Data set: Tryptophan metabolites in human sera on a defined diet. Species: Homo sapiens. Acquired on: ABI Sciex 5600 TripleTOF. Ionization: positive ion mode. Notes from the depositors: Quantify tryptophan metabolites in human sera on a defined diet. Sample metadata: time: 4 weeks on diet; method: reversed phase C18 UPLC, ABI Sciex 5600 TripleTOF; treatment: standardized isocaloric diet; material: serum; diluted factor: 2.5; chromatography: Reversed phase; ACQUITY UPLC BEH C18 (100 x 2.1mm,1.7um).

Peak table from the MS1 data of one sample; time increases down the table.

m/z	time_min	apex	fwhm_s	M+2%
91.061	10.43	2.3e2	28	-
69.998	10.43	2.0e2	62	-
163.127	10.43	1.7e2	14	-
105.079	10.43	1.7e2	18	-
97.072	10.43	1.7e2	21	-
265.171	10.43	1.6e2	32	-
220.203	10.43	1.4e2	103	-
142.979	10.43	1.1e2	120	-
111.089	10.43	7.1e1	39	-
208.190	10.50	5.6e2	9	-
309.201	10.50	1.8e2	23	-
136.124	10.50	1.2e2	67	-
197.104	10.50	9.3e1	23	-
132.078	10.50	7.0e1	32	-
85.001	10.50	6.2e1	18	-
122.107	10.54	5.6e2	30	-
261.138	10.54	5.0e2	23	-
352.350	10.54	4.9e2	34	-
220.135	10.54	3.9e2	12	-
308.250	10.54	3.5e2	14	-
307.186	10.54	3.5e2	14	-
193.140	10.54	3.3e2	14	-
125.974	10.54	2.1e2	12	-
270.309	10.54	1.9e2	28	-
123.063	10.54	1.7e2	14	-
159.978	10.54	1.7e2	48	-
233.140	10.54	1.6e2	11	-
281.201	10.54	1.5e2	18	-
269.205	10.54	1.4e2	28	-
311.181	10.54	1.4e2	14	-
251.190	10.54	1.2e2	23	-
234.007	10.54	1.2e2	14	-
102.100	10.54	1.2e2	51	-
123.127	10.54	1.1e2	23	-
225.281	10.54	9.3e1	23	-
377.201	10.58	5.8e2	9	-
241.278	10.58	2.0e2	221	-
393.264	10.58	1.6e2	23	-
163.090	10.58	1.3e2	18	-
334.270	10.58	1.0e2	16	-
465.498	10.58	1.0e2	12	-
138.991	10.58	8.1e1	32	-
274.122	10.58	8.1e1	18	-
97.961	10.62	2.6e2	23	-
223.154	10.62	2.6e2	25	-
117.969	10.62	2.3e2	39	-
172.993	10.62	1.5e2	97	-
167.087	10.62	1.4e2	28	-
321.203	10.66	4.4e2	16	-
255.186	10.66	2.3e2	18	-
366.267	10.66	1.3e2	18	-
461.325	10.70	3.1e2	18	-
284.253	10.70	2.6e2	14	-
261.173	10.70	2.1e2	28	-
450.320	10.70	1.5e2	11	-
265.205	10.70	1.3e2	14	-
339.214	10.70	1.2e2	23	-
335.259	10.70	1.2e2	23	-
137.108	10.70	1.2e2	46	-
355.111	10.70	9.6e1	18	-
269.165	10.73	1.3e2	28	-
107.094	10.81	6.6e2	9	-
135.092	10.81	4.8e2	18	-
143.120	10.81	4.0e2	7	-
368.283	10.85	1.2e2	25	-
275.154	10.85	8.7e1	23	-
241.132	10.89	5.5e2	7	-
301.232	10.89	5.4e2	16	-
427.275	10.89	1.6e2	11	-
67.032	10.89	9.4e1	53	-
239.115	10.93	5.1e2	11	-
197.136	10.93	3.5e2	16	-
253.167	10.93	3.5e2	9	-
382.266	10.93	3.3e2	18	-
267.186	10.93	2.8e2	11	-
353.270	10.93	2.5e2	14	-
381.231	10.93	2.5e2	11	-
179.123	10.93	2.0e2	9	-
367.248	10.93	1.9e2	21	-
393.340	10.93	1.9e2	39	-
293.205	10.93	1.8e2	16	-
249.178	10.93	1.6e2	11	-
281.167	10.93	1.5e2	23	-
195.157	10.93	1.3e2	7	-
97.961	10.93	1.2e2	28	-
111.090	10.93	1.1e2	23	-
144.079	10.93	1.1e2	21	-
212.187	10.93	1.0e2	28	-
229.164	10.96	5.7e2	21	-
329.232	10.96	5.2e2	16	-
215.149	10.96	3.8e2	11	-
373.261	10.96	3.6e2	14	-
173.095	10.96	2.9e2	18	-
305.191	10.96	2.0e2	71	-
97.974	10.96	1.9e2	23	-
234.116	10.96	1.4e2	14	-
140.105	10.96	9.4e1	41	-
223.154	11.00	9.7e1	28	-
308.254	11.04	5.9e2	14	-
153.141	11.04	4.1e2	18	-
